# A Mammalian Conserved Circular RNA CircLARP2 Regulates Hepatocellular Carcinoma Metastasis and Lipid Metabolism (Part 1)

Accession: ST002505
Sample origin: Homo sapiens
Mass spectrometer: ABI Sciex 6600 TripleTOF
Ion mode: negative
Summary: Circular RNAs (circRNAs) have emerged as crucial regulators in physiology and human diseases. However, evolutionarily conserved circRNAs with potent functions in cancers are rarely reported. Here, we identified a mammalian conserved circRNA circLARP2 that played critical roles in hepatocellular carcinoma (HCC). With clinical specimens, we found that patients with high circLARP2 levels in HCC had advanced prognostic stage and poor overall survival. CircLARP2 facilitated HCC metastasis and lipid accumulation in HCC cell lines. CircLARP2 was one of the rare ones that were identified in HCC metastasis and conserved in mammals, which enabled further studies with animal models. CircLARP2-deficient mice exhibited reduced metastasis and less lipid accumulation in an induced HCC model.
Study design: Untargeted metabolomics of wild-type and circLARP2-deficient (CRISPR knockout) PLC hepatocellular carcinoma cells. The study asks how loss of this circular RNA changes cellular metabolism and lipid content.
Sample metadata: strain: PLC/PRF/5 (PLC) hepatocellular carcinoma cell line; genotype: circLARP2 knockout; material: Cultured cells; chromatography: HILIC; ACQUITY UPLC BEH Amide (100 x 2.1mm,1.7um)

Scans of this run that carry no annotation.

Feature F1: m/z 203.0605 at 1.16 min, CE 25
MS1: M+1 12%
78.958/25;114.938/87;116.050/95;118.050/34;118.966/87;128.036/27;135.030/50;145.099/28;146.046/24;156.999/129;158.998/57;159.093/49;161.013/999;175.026/24;175.988/45;201.045/31;203.060/241

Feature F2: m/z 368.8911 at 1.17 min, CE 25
82.051/47;148.950/56;164.927/999;174.956/389;207.062/49;223.182/97;232.915/277;255.172/57;267.172/483;301.159/288;311.170/183;314.031/47;323.144/96

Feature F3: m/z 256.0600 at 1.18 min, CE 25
102.957/367;152.454/364;178.537/435;217.293/559;219.846/999;226.798/416

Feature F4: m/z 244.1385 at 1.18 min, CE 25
92.927/145;96.924/120;102.955/106;146.961/221;147.964/172;168.027/177;173.134/104;174.956/345;175.959/677;176.009/113;176.044/999;176.899/180;198.027/131;215.981/113;216.019/114;216.074/155

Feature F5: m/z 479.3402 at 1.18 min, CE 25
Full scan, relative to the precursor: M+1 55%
104.854/370;138.138/403;145.083/360;150.858/350;174.957/999;274.903/381;275.057/421

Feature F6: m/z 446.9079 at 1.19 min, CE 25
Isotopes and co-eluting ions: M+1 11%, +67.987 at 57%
119.097/45;141.917/45;158.977/73;174.956/999;242.945/402;310.871/60

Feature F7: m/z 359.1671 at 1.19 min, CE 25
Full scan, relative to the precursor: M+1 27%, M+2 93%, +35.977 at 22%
115.838/103;133.178/93;135.044/132;154.898/185;164.927/339;174.956/167;175.071/101;267.173/224;291.036/112;359.167/999

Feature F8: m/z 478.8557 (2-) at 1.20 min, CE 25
77.017/295;87.191/311;92.048/259;110.246/326;115.386/269;116.064/314;133.322/284;174.956/993;213.573/999;242.943/557;274.905/786;342.889/398;390.193/321;412.974/322

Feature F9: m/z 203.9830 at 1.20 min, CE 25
115.921/310;116.928/197;121.079/117;146.045/999;158.001/165;161.013/344;162.016/273;168.028/153;175.987/672;203.984/404

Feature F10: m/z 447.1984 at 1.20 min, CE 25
84.986/38;89.115/46;112.984/36;120.036/37;158.977/45;174.956/999;237.034/44;242.944/333;310.866/52;310.931/57;311.170/76;447.201/265

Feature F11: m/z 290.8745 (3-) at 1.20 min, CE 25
85.164/180;98.528/194;108.180/191;154.899/999;160.976/307;164.927/792;174.956/538;200.541/198;217.887/220;253.456/208;274.810/185;404.871/203;419.132/282;552.010/203;791.836/247

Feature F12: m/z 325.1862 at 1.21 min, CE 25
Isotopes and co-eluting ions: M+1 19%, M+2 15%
102.956/84;104.953/223;112.985/58;174.956/57;189.009/65;266.889/40;325.185/999

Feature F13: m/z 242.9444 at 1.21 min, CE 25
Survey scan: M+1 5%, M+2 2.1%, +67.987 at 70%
78.958/23;146.961/250;148.956/12;174.956/999

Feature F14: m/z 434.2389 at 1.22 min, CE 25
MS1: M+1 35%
78.871/24;174.956/62;230.000/32;297.990/34;304.916/38;307.289/22;325.034/23;434.239/999

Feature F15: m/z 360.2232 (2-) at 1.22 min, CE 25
104.818/30;123.174/38;143.935/29;157.011/68;230.000/41;290.401/28;360.222/999

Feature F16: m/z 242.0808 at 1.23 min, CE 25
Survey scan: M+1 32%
78.958/81;146.960/274;152.996/71;168.027/130;168.043/178;170.102/44;174.956/999;242.081/596

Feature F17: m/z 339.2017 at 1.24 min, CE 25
92.918/82;102.956/205;186.941/92;339.202/999

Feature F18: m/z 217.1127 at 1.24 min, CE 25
96.959/241;115.920/221;120.954/164;127.869/207;133.018/156;146.961/278;148.948/570;148.980/134;158.976/112;159.860/298;170.884/249;175.065/999;217.112/213

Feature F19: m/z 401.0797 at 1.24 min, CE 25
79.938/66;111.846/79;112.985/999;165.858/67;174.956/81;175.162/59;180.973/121;215.119/114;248.960/107;301.942/83;303.196/77;313.099/428;331.110/737;357.090/496

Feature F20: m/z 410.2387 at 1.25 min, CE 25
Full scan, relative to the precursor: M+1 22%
174.956/47;206.915/39;215.982/56;410.238/999

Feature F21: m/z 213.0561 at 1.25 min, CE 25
78.918/37;92.927/59;145.098/307;155.065/55;168.116/37;168.939/43;186.992/42;213.056/999

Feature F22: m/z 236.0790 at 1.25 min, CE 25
79.939/88;87.924/118;103.919/359;104.927/48;106.943/30;123.946/75;132.048/97;146.938/133;167.929/33;168.028/999;168.076/35;188.111/47;190.928/83;207.981/39;215.092/76;217.931/50;236.079/275

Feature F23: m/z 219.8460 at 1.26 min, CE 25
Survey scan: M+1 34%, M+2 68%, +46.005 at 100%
219.846/999;219.968/386;220.058/164;220.148/361

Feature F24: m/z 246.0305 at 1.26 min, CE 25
116.071/257;165.806/176;216.129/165;218.034/460;226.046/174;226.071/164;246.031/999

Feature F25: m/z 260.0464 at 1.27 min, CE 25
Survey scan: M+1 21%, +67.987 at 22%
126.904/91;130.087/294;146.961/115;191.946/394;214.015/141;215.102/108;215.121/151;217.998/89;221.842/118;232.051/384;260.046/999

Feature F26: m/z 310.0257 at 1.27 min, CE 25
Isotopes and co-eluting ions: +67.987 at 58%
134.930/126;168.028/123;174.956/366;213.937/195;264.021/999;290.998/116;301.899/131

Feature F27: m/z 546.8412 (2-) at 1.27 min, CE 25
102.330/556;136.936/532;174.956/999;217.190/846;242.944/938;419.168/643;447.360/599;636.696/660;929.937/783

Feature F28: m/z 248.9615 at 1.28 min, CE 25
112.985/999;126.905/10;136.933/20;154.973/25;164.927/28;180.912/93;180.923/54;180.973/28;181.051/14;181.069/11;203.007/12;214.184/15;214.204/11

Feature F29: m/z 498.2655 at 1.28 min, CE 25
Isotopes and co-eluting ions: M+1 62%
143.987/97;174.955/111;257.231/168;278.917/120;286.729/108;294.885/172;301.218/999;304.918/131;343.046/98;406.197/101;498.269/235

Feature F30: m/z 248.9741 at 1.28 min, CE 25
112.985/722;136.910/7;136.932/11;154.974/15;164.927/21;180.912/58;180.923/44;180.973/19;181.052/7;181.069/13;198.923/12;215.180/13;248.974/999

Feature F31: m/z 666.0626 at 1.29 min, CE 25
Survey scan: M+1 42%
82.231/89;96.396/89;129.915/89;150.602/116;215.262/125;217.500/106;666.065/999

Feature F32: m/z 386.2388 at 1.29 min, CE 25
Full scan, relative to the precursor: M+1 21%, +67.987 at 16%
112.985/85;135.965/26;154.923/26;164.927/32;165.174/28;174.956/35;193.781/28;217.880/37;223.840/32;250.017/37;386.239/999

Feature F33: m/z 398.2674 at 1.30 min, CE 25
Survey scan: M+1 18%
96.009/392;114.019/619;131.046/281;215.011/236;227.803/105;262.926/279;283.241/999;301.910/119;380.259/179

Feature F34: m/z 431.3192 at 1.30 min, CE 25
153.944/61;163.113/57;166.115/57;184.189/56;226.968/67;232.176/57;357.372/58;431.317/999

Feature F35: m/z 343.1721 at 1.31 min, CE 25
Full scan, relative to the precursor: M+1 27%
122.949/72;138.928/139;146.938/129;174.956/119;190.926/93;206.915/308;211.113/218;275.059/141;343.171/999

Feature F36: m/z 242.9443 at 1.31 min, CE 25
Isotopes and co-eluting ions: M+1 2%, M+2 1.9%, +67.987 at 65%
78.958/18;146.961/256;148.956/12;174.956/999

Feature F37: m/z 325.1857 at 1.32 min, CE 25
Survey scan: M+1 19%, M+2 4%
104.953/20;174.956/9;189.008/7;266.892/9;325.186/999

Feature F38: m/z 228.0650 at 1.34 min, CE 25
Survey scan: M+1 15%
78.958/295;92.927/149;125.899/101;131.984/186;143.910/172;159.980/325;168.028/135;168.043/999;207.864/81;214.945/153;222.090/82

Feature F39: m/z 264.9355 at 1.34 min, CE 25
96.959/87;112.985/999;180.912/49;196.219/48

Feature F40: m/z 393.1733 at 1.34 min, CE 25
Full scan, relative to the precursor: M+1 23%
104.953/137;131.823/53;136.042/61;174.956/75;189.929/63;213.778/239;324.899/69;325.186/999

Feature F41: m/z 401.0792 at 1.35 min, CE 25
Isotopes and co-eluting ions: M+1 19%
112.985/999;174.956/92;177.856/71;180.974/122;229.053/81;248.908/100;248.962/103;313.100/379;331.110/825;357.089/586

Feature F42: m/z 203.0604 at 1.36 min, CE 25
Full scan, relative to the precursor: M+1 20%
79.100/17;114.938/83;118.966/96;135.029/25;146.961/21;156.999/99;158.997/34;161.013/999;175.065/18;175.987/20;201.044/22;203.060/222

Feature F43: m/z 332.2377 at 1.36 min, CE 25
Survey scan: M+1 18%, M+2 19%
112.985/999;159.198/88;174.956/136;196.886/99;214.221/211;214.239/106;264.019/275;301.904/121;305.945/106

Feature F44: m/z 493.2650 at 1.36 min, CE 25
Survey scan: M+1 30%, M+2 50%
96.959/76;99.876/61;138.010/64;146.926/55;152.040/61;173.081/53;174.957/95;202.957/58;288.937/217;493.264/999

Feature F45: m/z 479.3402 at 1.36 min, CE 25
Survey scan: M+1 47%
157.977/147;174.956/311;253.218/565;254.196/208;254.221/999;274.905/229;457.397/160

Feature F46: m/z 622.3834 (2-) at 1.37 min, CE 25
85.291/515;89.024/663;101.023/666;152.995/724;161.046/999;305.253/648;656.439/590;1070.415/659

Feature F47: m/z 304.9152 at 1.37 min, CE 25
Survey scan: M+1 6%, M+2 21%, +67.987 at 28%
146.961/169;174.956/999;248.924/10;304.915/30

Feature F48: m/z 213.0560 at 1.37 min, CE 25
92.928/94;112.983/87;145.098/683;213.056/999

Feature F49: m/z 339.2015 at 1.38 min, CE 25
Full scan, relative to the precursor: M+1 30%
102.956/38;111.886/30;121.051/33;186.929/32;186.939/29;213.904/112;264.134/29;270.889/34;339.201/999

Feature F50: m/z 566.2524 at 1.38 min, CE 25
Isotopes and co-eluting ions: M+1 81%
111.911/452;216.135/510;278.915/443;301.218/999;365.071/501;498.267/747

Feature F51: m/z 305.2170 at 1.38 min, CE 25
146.961/192;174.956/999;175.959/17;214.809/11;248.924/13;276.919/14;305.217/168

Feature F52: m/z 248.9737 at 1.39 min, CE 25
112.985/730;126.905/9;136.910/8;136.932/9;154.973/11;164.927/10;180.912/90;180.924/51;180.973/22;213.969/14;213.989/9;221.174/24;248.974/999

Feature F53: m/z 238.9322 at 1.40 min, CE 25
102.956/999;112.985/105;126.904/65;154.063/209;158.925/39;170.894/72;170.944/62;195.140/69;216.182/54;223.030/121

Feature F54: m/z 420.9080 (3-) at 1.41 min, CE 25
83.200/154;96.465/170;129.924/210;137.345/186;143.482/182;174.956/214;216.055/294;216.944/885;253.218/685;284.931/999;355.163/183;361.323/181;417.545/202;480.069/175;830.431/201;1168.891/189

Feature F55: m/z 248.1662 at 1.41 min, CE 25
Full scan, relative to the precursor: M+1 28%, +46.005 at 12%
112.985/999;122.875/30;146.961/135;180.066/419;180.912/136;180.924/61;181.901/39;202.003/410;202.049/98;203.983/59;215.143/35;220.171/629;248.167/623

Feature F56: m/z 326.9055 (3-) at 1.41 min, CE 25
96.202/32;146.938/279;146.960/56;147.832/33;174.956/999;189.129/41;190.928/275;214.137/124;233.152/40;242.943/54;258.913/86;280.540/43;283.245/80;301.945/67;423.376/37;471.577/40;894.537/49

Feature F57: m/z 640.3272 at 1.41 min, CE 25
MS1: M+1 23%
155.912/298;283.244/374;301.904/314;327.235/999;580.308/385

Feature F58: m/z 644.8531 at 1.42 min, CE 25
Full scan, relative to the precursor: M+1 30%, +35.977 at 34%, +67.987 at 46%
152.024/163;170.106/172;212.054/171;214.861/283;304.916/999;406.243/220

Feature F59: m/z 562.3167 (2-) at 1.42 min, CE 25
82.736/252;88.731/339;91.714/318;124.624/309;125.441/279;148.671/297;149.950/278;174.956/280;217.885/332;277.218/565;458.747/303;502.299/999

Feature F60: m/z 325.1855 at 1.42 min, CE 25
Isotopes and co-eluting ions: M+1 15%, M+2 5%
104.953/14;144.903/8;146.961/7;174.956/7;188.948/6;189.008/18;238.897/8;266.891/14;305.701/7;325.185/999
